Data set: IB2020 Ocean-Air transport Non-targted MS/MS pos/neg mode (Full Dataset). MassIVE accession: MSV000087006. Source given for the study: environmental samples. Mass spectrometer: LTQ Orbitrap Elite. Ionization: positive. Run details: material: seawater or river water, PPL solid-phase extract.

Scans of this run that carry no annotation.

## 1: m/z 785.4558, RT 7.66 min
74.8865 55
153.1752 39
183.0985 41
340.2985 37
481.5526 51
523.3893 37
707.4191 62
725.4348 219
726.4310 45
785.4534 999

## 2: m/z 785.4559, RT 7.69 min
184.0716 101
387.2629 69
405.2729 91
689.4074 65
707.4218 194
725.4323 498
726.4345 106
767.4411 205
768.4453 100
785.4549 999

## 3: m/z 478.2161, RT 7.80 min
112.1113 999
113.1145 56
238.2154 79
350.3035 400
351.3068 75
478.2142 111

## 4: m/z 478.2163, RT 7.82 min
112.1113 999
238.2152 82
332.2931 48
350.3034 507
478.2127 136

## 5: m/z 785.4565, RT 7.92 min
186.1103 74
523.3314 84
524.3337 77
690.4026 103
707.4148 164
708.4233 200
725.4332 467
726.4354 613
768.4299 87
785.4537 999

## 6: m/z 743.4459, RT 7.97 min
212.1628 33
517.3187 16
530.3386 21
582.6206 13
689.3967 20
707.4252 58
708.4129 22
725.4304 130
726.4232 34
743.4443 999

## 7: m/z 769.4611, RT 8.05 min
321.1882 20
557.1700 28
673.4172 36
691.4276 132
692.4325 94
709.4362 422
710.4406 330
751.4374 54
752.4474 83
769.4599 999

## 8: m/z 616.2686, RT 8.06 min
470.3452 208
471.3486 74
488.3557 999
489.3589 357

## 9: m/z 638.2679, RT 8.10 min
86.0958 42
104.1062 430
184.0723 999
185.0760 42
492.3050 55
510.3566 431
511.3598 123
638.2656 139

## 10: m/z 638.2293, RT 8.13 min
104.1062 375
184.0723 999
229.1819 72
418.0959 65
492.3057 71
510.3552 928
511.3604 114

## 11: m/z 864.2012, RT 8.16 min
200.1271 248
408.2715 67
608.3758 999
609.3790 397
736.2870 42

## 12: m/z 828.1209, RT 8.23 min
346.1839 93
373.2075 41
466.2771 110
536.3185 999
537.3224 90
538.3339 335
572.2931 53
664.2317 49

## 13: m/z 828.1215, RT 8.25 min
346.1843 86
373.2068 45
386.2149 52
466.2769 126
536.3190 999
537.3221 423
538.3343 321
539.3378 134
572.2950 40
664.2308 50

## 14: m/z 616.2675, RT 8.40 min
144.1008 68
236.1477 933
452.3352 109
470.3448 868
482.3596 105
488.3550 999
500.3698 162
518.3795 86
580.3395 72
616.2674 121

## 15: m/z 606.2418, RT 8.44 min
229.1810 204
230.1841 33
256.2045 172
257.2077 35
434.3387 47
435.3448 32
478.3283 61
479.3346 64
562.2497 52
606.2395 999

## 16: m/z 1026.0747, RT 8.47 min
132.1010 58
190.1064 74
360.1998 59
440.2617 100
536.3180 53
606.3596 999
607.3624 239
608.3753 416
609.3782 109
734.2711 65

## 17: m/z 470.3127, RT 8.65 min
104.1062 454
105.1095 148
184.0722 999
185.0758 450
186.0767 370
287.2471 44
452.3035 86

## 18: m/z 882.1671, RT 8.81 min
132.1010 45
400.2303 63
520.3222 81
590.3647 999
591.3680 279
592.3801 300
593.3838 87
626.3404 43

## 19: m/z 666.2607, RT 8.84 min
86.0960 42
104.1062 416
184.0722 999
520.3328 46

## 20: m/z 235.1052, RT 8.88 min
111.0530 185
151.0383 475
152.0415 23
235.1050 999

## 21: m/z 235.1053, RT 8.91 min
111.0530 164
151.0383 448
235.1051 999

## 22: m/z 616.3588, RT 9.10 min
104.1058 41
266.2088 56
318.1440 41
426.3313 51
482.3603 123
500.3696 305
518.3804 999
580.3345 69
598.3450 93

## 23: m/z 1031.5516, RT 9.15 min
488.9949 56
599.5443 58
789.4158 114
790.4127 110
970.5328 71
996.4996 56
1003.5150 53
1013.5334 639
1014.5380 419
1031.5461 999

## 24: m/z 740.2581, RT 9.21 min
132.1010 78
400.2308 63
440.2621 50
480.2910 44
574.3702 999
575.3732 484
576.3816 539
577.3877 169
578.3915 72
612.3441 60

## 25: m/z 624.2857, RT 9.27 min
156.1010 45
490.2877 41
508.2983 144
526.3087 999
527.3112 124
606.2744 75
624.2845 284

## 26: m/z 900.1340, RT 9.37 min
132.1010 87
190.1061 80
320.1677 70
400.2308 98
572.3542 999
574.3701 832
576.3868 86
608.3323 101
610.3459 68
736.2402 103

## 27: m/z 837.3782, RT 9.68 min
242.0595 25
351.7171 28
389.7386 23
457.2862 22
481.1995 46
731.7210 27
736.6265 23
765.4857 48
810.2876 26
837.3703 999

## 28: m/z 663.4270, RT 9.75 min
165.0916 13
165.1271 13
184.0723 200
207.1375 13
221.1526 19
417.2238 63
418.2257 14
437.2848 24
535.2449 47
663.4267 999

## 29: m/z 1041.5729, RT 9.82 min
309.3622 52
419.2310 58
645.3147 97
1009.5377 301
1010.5438 249
1041.5653 999

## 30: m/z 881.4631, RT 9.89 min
93.0688 34
141.0526 37
184.0733 120
246.1235 35
270.2005 34
288.2890 35
367.1697 56
715.2974 41
794.5828 35
881.4587 999

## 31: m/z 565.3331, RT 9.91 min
303.1915 17
335.2174 357
336.2208 144
367.1107 68
475.3003 141
476.3036 87
487.3576 107
533.3053 29
534.3084 24
565.3314 999

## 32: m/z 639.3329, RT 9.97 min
184.0723 224
197.0773 82
203.1263 55
225.1085 138
415.2318 76
437.2120 999
438.2143 63
451.2277 132
465.2429 580
639.3243 645

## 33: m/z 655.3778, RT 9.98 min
323.0854 43
367.1106 56
411.1375 33
455.1624 405
456.1664 41
513.3729 107
575.4092 660
576.4124 137
637.3657 65
655.3763 999

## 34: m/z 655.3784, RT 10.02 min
323.0811 29
367.1088 50
455.1625 432
513.3727 83
527.3431 31
568.2672 44
575.4091 644
576.4113 92
637.3652 61
655.3760 999

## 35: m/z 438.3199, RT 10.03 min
96.9900 999

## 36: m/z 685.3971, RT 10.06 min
104.9835 67
105.0019 59
188.9895 62
208.2169 61
256.2936 58
330.1995 71
397.7115 74
501.6800 74
610.2644 179
685.4033 999

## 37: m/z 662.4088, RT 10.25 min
125.0950 88
153.0895 41
202.1788 179
203.1266 193
443.2601 216
463.2542 58
477.2687 51
589.3582 73
590.3558 257
662.4155 999

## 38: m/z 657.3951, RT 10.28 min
597.3736 11
657.3935 999

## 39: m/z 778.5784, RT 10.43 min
86.0957 121
184.0721 999
199.1797 165
213.1578 177
227.1738 526
326.2410 398
340.2568 400
411.3258 95
439.3245 262
453.3385 137

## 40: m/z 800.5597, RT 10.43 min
122.0311 35
181.1222 34
184.0727 172
196.0181 35
262.8655 35
380.7601 39
390.1747 39
461.8883 38
593.5753 50
800.5608 999

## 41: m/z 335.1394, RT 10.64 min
265.0611 999
335.1368 191

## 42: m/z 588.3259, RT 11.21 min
86.0052 252
102.0000 104
198.1302 121
214.1248 999
215.1281 225
217.1210 129
389.0948 204
390.0978 88
459.1728 512
460.1760 342

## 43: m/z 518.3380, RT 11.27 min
87.0433 47
265.0608 50
335.1387 359
376.3158 127
390.3306 84
405.2143 999
475.2016 143
475.2962 102
490.2282 44
503.2401 91

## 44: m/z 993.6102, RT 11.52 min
152.0236 33
313.2366 98
401.2126 42
481.2746 141
482.2696 41
535.3200 147
536.3210 30
681.3792 138
735.4141 56
993.6053 999

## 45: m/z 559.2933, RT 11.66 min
559.2916 999

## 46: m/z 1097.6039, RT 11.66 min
559.2928 487
560.2952 999
561.2969 501

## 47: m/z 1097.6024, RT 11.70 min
559.2914 537
560.2947 999
561.2977 545

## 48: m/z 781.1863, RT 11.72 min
107.1426 52
191.1940 52
227.1994 51
237.7365 51
455.2844 52
479.2816 57
542.2963 51
694.6530 56
734.2246 56
781.1828 999

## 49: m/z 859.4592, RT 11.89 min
270.9843 173
301.2088 66
321.1787 114
329.0267 90
583.2484 999
584.2495 60
603.2175 420
859.4509 679

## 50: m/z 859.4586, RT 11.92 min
270.9843 164
301.2102 65
321.1776 108
329.0256 87
583.2487 999
584.2486 66
603.2174 400
859.4512 675

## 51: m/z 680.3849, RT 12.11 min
413.1826 21
483.2602 351
484.2633 81
680.3822 999

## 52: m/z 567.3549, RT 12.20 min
567.3535 999

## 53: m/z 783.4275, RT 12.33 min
270.9843 117
273.1783 99
329.0256 69
555.2172 999
556.2205 225
783.4242 363

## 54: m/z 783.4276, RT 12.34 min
270.9843 118
273.1784 87
329.0256 44
555.2170 999
556.2203 235
783.4238 471

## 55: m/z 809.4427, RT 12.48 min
270.9840 169
273.1783 66
299.1938 80
329.0248 87
555.2170 999
556.2197 179
581.2325 519
582.2359 114
809.4390 727

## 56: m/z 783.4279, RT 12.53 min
270.9843 119
273.1783 98
329.0258 50
555.2173 999
556.2206 260
557.2180 69
783.4244 498

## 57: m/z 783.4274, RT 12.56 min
270.9842 113
273.1785 106
329.0256 52
555.2173 999
556.2207 270
557.2181 83
783.4244 464

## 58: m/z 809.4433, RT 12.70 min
270.9840 190
273.1776 91
299.1933 84
329.0255 93
555.2171 999
556.2183 163
581.2325 668
582.2365 100
809.4394 832

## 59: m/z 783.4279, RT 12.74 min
270.9843 97
273.1785 95
329.0260 46
555.2177 999
556.2207 233
783.4249 476

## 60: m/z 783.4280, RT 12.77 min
270.9843 107
273.1786 73
329.0257 47
555.2175 999
556.2207 216
783.4247 436

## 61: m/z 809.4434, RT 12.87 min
270.9838 175
273.1785 70
299.1935 92
329.0246 87
555.2166 999
556.2119 58
581.2324 637
809.4380 807

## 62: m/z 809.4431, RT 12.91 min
270.9834 163
273.1794 79
299.1928 89
329.0255 101
555.2164 999
581.2327 646
809.4380 912

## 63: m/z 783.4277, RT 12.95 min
270.9844 103
273.1790 103
329.0256 54
555.2175 999
556.2208 174
783.4243 492

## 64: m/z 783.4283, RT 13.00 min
270.9844 115
273.1783 97
329.0255 54
555.2170 999
556.2208 75
783.4235 451

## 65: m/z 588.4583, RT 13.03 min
69.9366 69
123.1146 65
153.9445 66
322.3490 65
348.2483 197
356.1013 63
381.0754 66
409.1536 69
465.0772 74
588.4599 999

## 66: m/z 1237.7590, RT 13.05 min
629.3690 461
630.3718 999
631.3751 499

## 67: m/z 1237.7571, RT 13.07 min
629.3688 529
630.3725 999
631.3749 522

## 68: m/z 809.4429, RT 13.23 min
270.9840 191
273.1791 77
299.1922 90
329.0263 89
555.2169 999
556.2218 73
581.2324 807
582.2336 65
809.4393 895

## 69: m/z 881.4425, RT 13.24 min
158.1552 43
270.9839 310
321.1779 141
323.1947 132
329.0255 172
443.8022 41
603.2171 999
605.2328 723
881.4398 781

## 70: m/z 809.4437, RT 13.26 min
270.9844 199
273.1785 104
299.1933 101
329.0240 100
555.2169 999
556.2179 71
581.2325 794
582.2324 58
809.4400 800

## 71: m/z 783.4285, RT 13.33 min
270.9841 120
273.1787 94
329.0260 48
555.2169 999
783.4234 428

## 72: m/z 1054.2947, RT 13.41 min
149.0434 197
167.0543 488
221.0831 222
225.0412 434
239.0935 727
285.0082 242
299.0596 999
344.9738 228
355.0677 686
359.0264 698

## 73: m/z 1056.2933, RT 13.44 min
167.0541 614
225.0415 512
239.0937 840
299.0600 999
300.0602 298
301.0569 361
355.0680 511
357.0659 287
359.0266 581
360.0281 342

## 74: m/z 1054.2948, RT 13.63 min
149.0439 189
167.0547 413
221.0830 196
225.0415 441
239.0935 773
285.0078 214
299.0598 999
344.9740 171
355.0680 663
359.0264 670

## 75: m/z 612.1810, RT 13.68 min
91.0565 413
167.0542 270
239.0934 498
241.0902 230
285.0075 257
299.0597 344
301.0572 318
355.0674 665
356.0681 390
357.0654 999

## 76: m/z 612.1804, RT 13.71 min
91.0566 319
167.0544 211
239.0936 439
285.0078 233
287.0057 198
299.0599 320
301.0572 277
355.0679 591
356.0682 365
357.0656 999

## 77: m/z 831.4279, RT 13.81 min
270.9844 195
273.1786 101
288.9947 42
321.1783 124
329.0261 136
555.2174 999
556.2211 196
603.2173 622
604.2208 129
831.4245 616

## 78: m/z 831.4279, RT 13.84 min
270.9843 246
273.1784 100
288.9939 41
321.1783 109
329.0258 158
555.2171 999
556.2204 199
603.2168 620
604.2207 169
831.4241 586
